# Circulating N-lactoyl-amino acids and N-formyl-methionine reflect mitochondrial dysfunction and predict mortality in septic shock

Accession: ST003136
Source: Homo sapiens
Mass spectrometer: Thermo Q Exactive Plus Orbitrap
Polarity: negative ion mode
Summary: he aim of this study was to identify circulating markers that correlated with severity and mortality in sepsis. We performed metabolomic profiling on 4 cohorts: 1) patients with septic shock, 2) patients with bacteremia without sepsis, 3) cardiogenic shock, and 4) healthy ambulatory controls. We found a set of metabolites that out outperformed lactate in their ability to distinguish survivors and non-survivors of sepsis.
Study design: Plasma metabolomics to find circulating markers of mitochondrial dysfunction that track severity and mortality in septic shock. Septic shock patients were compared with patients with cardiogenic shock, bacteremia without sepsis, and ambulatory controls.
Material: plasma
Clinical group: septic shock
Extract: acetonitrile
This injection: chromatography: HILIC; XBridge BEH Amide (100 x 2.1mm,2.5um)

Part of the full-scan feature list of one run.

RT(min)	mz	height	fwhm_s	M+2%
6.20	938.948	2.0e5	15	-
6.20	804.464	2.0e5	16	-
6.20	659.953	1.4e5	13	-
6.22	844.964	1.1e6	14	-
6.22	635.041	1.1e6	13	-
6.22	798.046	9.4e5	9	-
6.22	696.989	9.3e5	23	-
6.22	832.984	7.0e5	11	-
6.22	533.992	6.9e5	18	-
6.22	809.022	6.6e5	8	-
6.22	803.962	6.3e5	15	-
6.22	873.985	6.3e5	7	-
6.22	944.005	5.4e5	6	-
6.22	710.481	5.1e5	10	-
6.22	860.996	4.8e5	11	-
6.22	553.013	4.8e5	10	-
6.22	885.965	4.6e5	7	-
6.22	223.006	4.5e5	15	-
6.22	838.043	4.4e5	10	-
6.22	897.946	4.3e5	8	-
6.22	73.002	3.1e5	9	-
6.22	222.907	2.7e5	7	-
6.22	82.114	2.2e5	9	-
6.22	183.064	2.0e5	8	-
6.22	797.544	1.8e5	6	-
6.22	374.015	1.8e5	20	-
6.22	88.563	1.7e5	11	-
6.24	82.003	1.1e6	13	-
6.24	762.961	1.1e6	13	-
6.24	614.986	1.1e6	22	-
6.24	70.340	8.4e5	11	-
6.24	616.497	7.0e5	10	-
6.24	594.990	6.8e5	9	-
6.24	657.499	6.8e5	7	-
6.24	778.992	6.7e5	13	-
6.24	717.044	6.4e5	10	-
6.24	768.021	6.2e5	9	-
6.24	739.502	6.0e5	7	-
6.24	669.480	4.8e5	10	-
6.24	751.482	4.8e5	10	-
6.24	780.504	4.7e5	9	-
6.24	628.478	4.1e5	16	-
6.24	79.452	3.9e5	10	-
6.24	914.986	3.8e5	20	-
6.24	96.759	3.3e5	33	-
6.24	645.016	3.0e5	7	-
6.24	587.476	3.0e5	11	-
6.24	183.014	2.8e5	20	-
6.24	226.027	2.5e5	14	-
6.24	809.524	2.3e5	6	-
6.24	727.521	2.2e5	9	-
6.24	927.468	1.9e5	6	-
6.24	70.451	1.4e5	6	-
6.26	532.983	8.7e5	23	-
6.26	688.973	4.3e5	16	-
6.26	113.993	4.0e5	34	-
6.26	429.023	3.0e5	15	-
6.26	763.463	2.6e5	9	-
6.28	483.133	1.1e6	5	-
6.28	413.170	1.1e6	5	-
6.28	423.112	5.5e5	5	-
6.28	368.977	4.8e5	23	-
6.28	222.062	4.8e5	3	-
6.30	131.046	1.1e6	3	-
6.30	166.984	8.4e5	5	-
6.30	143.035	6.7e5	5	-
6.30	87.009	5.6e5	5	-
6.30	113.024	5.6e5	6	-
6.30	97.029	5.1e5	5	-
6.30	71.014	3.5e5	7	-
6.30	621.036	3.2e5	5	-
6.30	131.035	2.9e5	13	-
6.30	687.009	2.2e5	3	-
6.30	115.040	1.7e5	8	-
6.32	693.058	1.1e6	3	-
6.32	166.015	8.8e5	5	-
6.32	146.046	7.5e5	3	-
6.32	261.073	7.4e5	5	-
6.32	132.030	5.7e5	7	-
6.32	377.024	4.1e5	5	-
6.32	190.036	3.8e5	3	-
6.32	351.009	3.5e5	5	-
6.32	457.030	3.4e5	6	-
6.32	431.023	3.4e5	5	-
6.32	221.067	3.3e5	16	-
6.32	78.265	2.3e5	5	-
6.32	253.032	2.2e5	3	-
6.32	293.176	2.2e5	3	-
6.32	88.041	1.9e5	22	-
6.32	201.025	1.9e5	7	-
6.32	396.058	1.3e5	3	-
6.32	110.009	1.1e5	5	-
6.34	147.030	7.9e5	5	-
6.34	135.027	3.5e5	6	-
6.34	117.016	2.7e5	6	-
6.34	115.004	2.6e5	6	-
6.34	247.094	2.5e5	5	-
6.34	164.011	1.1e5	5	-
6.34	562.994	4.2e4	7	-
6.36	91.031	2.0e5	27	-
6.36	134.018	1.2e5	6	-
6.36	99.020	1.0e5	22	-
6.36	112.986	8.4e4	22	-
6.36	391.123	5.0e4	10	-
6.36	281.249	4.1e4	18	-
6.38	141.072	3.9e5	5	-
6.38	164.978	2.5e5	14	-
6.38	396.115	2.1e5	4	-
6.38	96.009	1.4e5	266	-
6.38	188.939	1.1e5	11	-
6.38	111.020	8.0e4	22	-
6.38	92.026	7.9e4	19	-
6.38	176.984	7.0e4	19	-
6.38	445.092	5.2e4	6	-
6.38	120.038	4.7e4	17	-
6.38	171.103	3.4e4	17	-
6.40	193.035	4.2e5	11	-
6.40	286.974	4.1e5	11	-
6.40	91.051	2.7e5	67	-
6.40	270.942	2.1e5	11	-
6.40	434.948	1.7e5	13	-
6.40	80.012	1.4e5	17	-
6.40	162.960	1.2e5	8	-
6.40	203.067	1.2e5	9	-
6.40	116.072	1.0e5	22	-
6.40	157.123	9.4e4	21	-
6.40	540.913	7.3e4	7	-
6.40	90.010	7.1e4	19	-
6.40	262.955	6.9e4	10	-
6.40	130.087	6.8e4	18	-
6.40	105.047	6.5e4	19	-
6.40	227.087	5.7e4	19	-
6.40	114.980	5.5e4	18	-
6.40	124.040	5.0e4	19	-
6.40	217.033	4.9e4	8	-
6.40	108.007	4.7e4	7	-
6.40	134.047	4.2e4	11	-
6.40	127.015	4.1e4	16	-
6.40	95.981	3.4e4	15	-
6.42	100.986	9.0e5	22	-
6.42	204.971	6.9e5	14	-
6.42	255.060	2.7e5	6	-
6.42	352.946	2.0e5	11	-
6.42	255.048	1.6e5	7	-
6.42	277.042	9.4e4	6	-
6.42	228.932	7.9e4	7	-
6.42	117.056	5.9e4	18	-
6.42	622.917	4.9e4	7	-
6.42	196.983	4.6e4	17	-
6.42	704.919	4.1e4	5	-
6.42	139.026	3.9e4	16	-
6.42	110.036	3.6e4	18	-
6.42	120.057	3.5e4	17	-
6.44	233.078	5.7e5	7	-
6.44	215.067	4.2e5	7	-
6.44	118.041	1.8e5	10	-
6.44	182.989	1.5e5	13	-
6.44	171.041	1.3e5	9	-
6.44	285.989	1.1e5	11	-
6.44	310.935	1.0e5	11	-
6.44	126.017	8.9e4	21	-
6.44	458.910	7.3e4	8	-
6.44	178.072	6.9e4	10	-
6.44	149.055	6.0e4	12	-
6.44	102.064	5.4e4	19	-
6.44	84.991	4.3e4	8	-
6.44	288.998	3.9e4	10	-
6.44	211.034	3.9e4	9	-
6.44	101.981	3.9e4	7	-
6.46	353.149	8.2e5	10	-
6.46	185.076	5.2e5	10	-
6.46	105.038	3.0e5	13	-
6.46	416.145	2.6e5	7	-
6.46	140.961	2.4e5	13	-
6.46	229.094	2.4e5	13	-
6.46	144.976	1.5e5	16	-
6.46	389.126	1.5e5	11	-
6.46	516.952	1.4e5	8	-
6.46	93.010	1.2e5	23	-
6.46	508.218	1.2e5	6	-
6.46	325.114	1.2e5	5	-
6.46	435.152	1.2e5	10	-
6.46	392.938	9.7e4	8	-
6.46	352.146	9.4e4	9	-
6.46	474.941	8.8e4	8	-
6.46	335.139	8.4e4	13	-
6.46	123.048	7.9e4	14	-
6.46	556.944	6.3e4	7	-
6.46	376.906	5.6e4	7	-
6.46	220.945	5.2e4	17	-
6.46	184.073	5.1e4	7	-
6.46	412.167	4.0e4	9	-
6.46	580.906	3.9e4	6	-
6.46	646.877	3.7e4	7	-
6.46	416.899	3.4e4	6	-
6.46	415.142	3.4e4	5	-
6.48	172.958	7.4e5	10	-
6.48	598.955	7.8e4	7	-
6.48	357.104	4.2e4	5	-
6.48	728.881	3.6e4	6	-
6.50	344.006	3.6e5	6	-
6.50	365.988	7.2e4	7	-
6.50	318.020	6.7e4	6	-
6.52	296.038	9.0e5	6	8
6.52	274.105	7.1e5	5	-
6.52	237.871	6.9e4	9	-
6.52	321.130	6.0e4	7	-
6.52	298.922	4.1e4	7	-
6.54	238.891	7.7e5	5	-
6.54	97.960	7.3e5	5	-
6.54	173.009	7.2e5	6	-
6.54	98.965	6.7e5	5	-
6.54	260.873	5.6e5	6	-
6.54	88.988	4.7e5	5	-
6.54	282.948	3.9e5	7	-
6.54	166.015	3.8e5	6	-
6.54	240.938	2.9e5	7	-
6.54	358.841	2.8e5	4	-
6.54	342.876	2.8e5	6	-
6.54	402.805	2.6e5	4	-
6.54	632.205	2.6e5	6	-
6.54	114.933	2.4e5	4	-
6.54	411.020	2.3e5	5	-
6.54	380.823	2.2e5	5	-
6.54	122.025	2.0e5	7	-
6.54	120.938	1.7e5	5	-
6.54	136.953	1.5e5	5	-
6.54	236.078	1.5e5	9	-
6.54	433.002	1.2e5	5	-
6.54	180.942	1.0e5	6	-
6.54	215.010	9.8e4	23	-
6.54	224.906	6.9e4	7	-
6.54	134.916	6.7e4	5	-
6.54	454.984	6.3e4	6	-
6.54	123.902	6.1e4	16	-
6.54	95.952	5.3e4	5	-
6.54	99.926	5.2e4	12	-
6.54	476.966	4.6e4	7	-
6.54	143.071	4.1e4	17	-
6.54	300.866	3.7e4	5	-
6.56	191.020	5.3e5	4	-
6.56	190.036	5.1e5	5	-
6.56	149.009	4.8e5	4	-
6.56	227.104	2.6e5	7	-
6.56	544.736	1.6e5	5	-
6.56	484.808	1.6e5	5	-
6.56	373.009	1.6e5	5	-
6.56	142.051	1.5e5	5	-
6.56	143.915	1.2e5	10	-
6.56	424.880	1.0e5	5	-
6.56	382.869	1.0e5	7	-
6.56	240.871	7.7e4	10	-
6.56	186.040	5.9e4	9	-
6.56	234.872	5.8e4	9	-
6.56	566.811	5.5e4	5	-
6.56	158.934	4.6e4	6	-
6.56	163.025	3.4e4	14	-
6.58	322.941	1.8e5	7	-
6.58	306.910	1.3e5	9	-
6.58	117.929	9.6e4	15	-
6.58	388.913	8.5e4	7	-
6.58	364.951	8.3e4	7	-
6.58	195.906	7.9e4	12	-
6.58	103.004	6.3e4	21	-
6.58	238.870	5.8e4	11	-
6.58	102.020	3.7e4	18	-
6.58	84.951	3.4e4	17	-
6.60	116.929	8.3e5	18	-
6.60	94.981	6.3e5	15	-
6.60	194.906	4.9e5	12	-
6.60	107.046	2.9e5	5	-
6.60	286.974	2.3e5	5	-
6.60	104.036	1.6e5	5	-
6.60	307.115	1.2e5	7	-
6.60	147.041	1.1e5	5	-
6.60	174.955	9.1e4	6	-
6.60	404.944	7.2e4	7	-
6.60	141.037	6.5e4	5	-
6.60	346.902	5.3e4	7	-
6.60	428.905	4.9e4	7	-
6.60	486.947	3.9e4	7	-
6.60	552.919	3.9e4	7	-
6.60	259.094	3.6e4	9	-
6.62	91.030	2.3e5	28	-
6.62	87.020	5.5e4	19	-
6.64	129.019	1.0e6	10	-
6.64	85.030	4.4e5	9	-
6.64	166.015	3.5e5	8	-
6.64	149.009	2.9e5	19	-
6.64	78.959	1.4e5	6	-
6.64	248.973	1.3e5	19	-
6.66	347.003	7.7e5	26	-
6.66	348.999	2.6e5	26	-
6.66	112.937	2.6e5	8	-
6.66	373.010	2.0e5	4	-
6.68	145.540	9.7e5	6	-
6.68	143.082	8.7e5	6	-
6.68	86.024	3.7e5	5	-
6.68	288.391	3.2e5	8	-
6.68	293.814	3.1e5	8	-
6.70	187.072	1.1e6	7	-
6.70	292.100	8.4e5	5	-
6.70	203.104	7.3e5	6	-
6.70	215.067	5.8e5	6	-
6.70	114.056	5.0e5	7	-
6.70	157.098	5.0e5	6	-
6.70	87.032	3.6e5	5	-
6.70	201.088	3.0e5	6	-
6.70	73.023	2.5e5	6	-
6.70	101.048	2.4e5	5	-
6.70	100.040	1.9e5	7	-
6.70	203.067	1.7e5	8	-
6.70	116.035	1.3e5	8	-
6.72	681.049	9.7e5	6	-
6.72	505.040	9.0e5	3	-
6.72	989.104	7.6e5	5	-
6.72	82.259	6.0e5	5	-
6.72	77.298	5.1e5	6	-
6.72	244.001	4.2e5	5	-
6.72	369.060	3.8e5	8	-
6.72	168.006	3.5e5	3	-
6.72	337.021	2.4e5	6	-
6.72	236.023	1.7e5	9	-
6.72	973.140	1.3e5	8	-
6.72	143.108	1.0e5	208	-
6.74	169.977	3.1e5	6	-
6.74	255.233	2.2e5	212	-
6.78	433.015	4.2e5	15	-
6.78	237.007	2.8e5	8	-
6.78	391.008	1.6e5	6	-
6.78	175.025	1.3e5	13	-
6.78	389.062	1.2e5	8	-
6.78	74.025	1.0e5	5	-
6.78	227.087	5.7e4	39	-
6.78	140.961	4.4e4	7	-
6.80	96.970	9.8e5	7	-
6.80	665.085	2.0e5	9	-
6.80	627.139	1.6e5	6	-
6.80	141.023	1.1e5	18	-
6.80	179.038	1.1e5	6	-
6.80	219.015	9.9e4	7	-
6.80	145.014	9.2e4	18	-
6.80	143.035	6.5e4	106	-
6.80	210.034	6.4e4	11	-
6.82	335.047	6.4e5	17	-
6.82	307.078	1.6e5	6	-
6.82	272.071	1.6e5	9	-
6.82	141.011	1.3e5	13	-
6.82	687.068	1.2e5	11	-
6.82	86.025	1.2e5	5	-
6.82	235.046	1.0e5	8	-
6.82	649.120	9.8e4	7	-
6.82	199.170	7.6e4	73	-
6.82	118.942	7.1e4	24	-
6.82	152.047	4.9e4	28	-
6.82	530.030	4.8e4	11	-
6.82	693.085	4.4e4	6	-
6.82	538.980	4.0e4	18	-
6.82	533.038	3.9e4	5	-
6.82	84.029	3.6e4	173	-
6.83	173.009	1.1e6	12	-
6.83	78.959	3.8e5	7	-
6.83	146.046	2.2e5	21	-
6.83	266.088	5.0e4	8	-
6.83	185.076	4.7e4	114	-
6.83	120.057	4.3e4	246	-
6.83	102.038	3.7e4	23	-
6.83	189.052	3.4e4	19	-
6.85	89.025	1.1e6	36	-
6.85	87.009	3.9e5	8	-
6.85	357.029	3.0e5	21	-
6.85	85.030	2.7e5	17	-
6.85	115.004	1.5e5	33	-
6.85	305.063	1.4e5	5	-
6.85	158.993	8.6e4	7	-
6.85	250.987	6.1e4	9	-
6.85	80.012	5.4e4	23	-
6.85	102.056	4.8e4	56	-
6.85	275.089	4.6e4	6	-
6.85	125.024	3.6e4	22	-
6.85	150.056	3.5e4	47	-
6.85	370.981	3.5e4	23	-
6.87	449.153	5.8e5	5	-
6.87	100.986	3.1e5	243	-
6.87	97.041	2.3e5	13	-
6.87	515.018	8.6e4	18	-
6.87	709.049	7.7e4	12	-
6.87	401.069	7.0e4	6	-
6.87	473.008	6.7e4	17	-
6.87	280.043	5.3e4	5	-
6.87	293.998	5.1e4	7	-
6.87	344.013	4.6e4	12	-
6.87	213.002	3.5e4	73	-
6.89	129.019	4.6e5	17	-
6.89	91.030	2.3e5	240	-
6.89	294.994	1.6e5	10	-
6.89	392.131	1.4e5	5	-
6.89	117.016	1.1e5	26	-
6.89	299.025	9.8e4	20	-
6.89	190.933	7.0e4	12	-
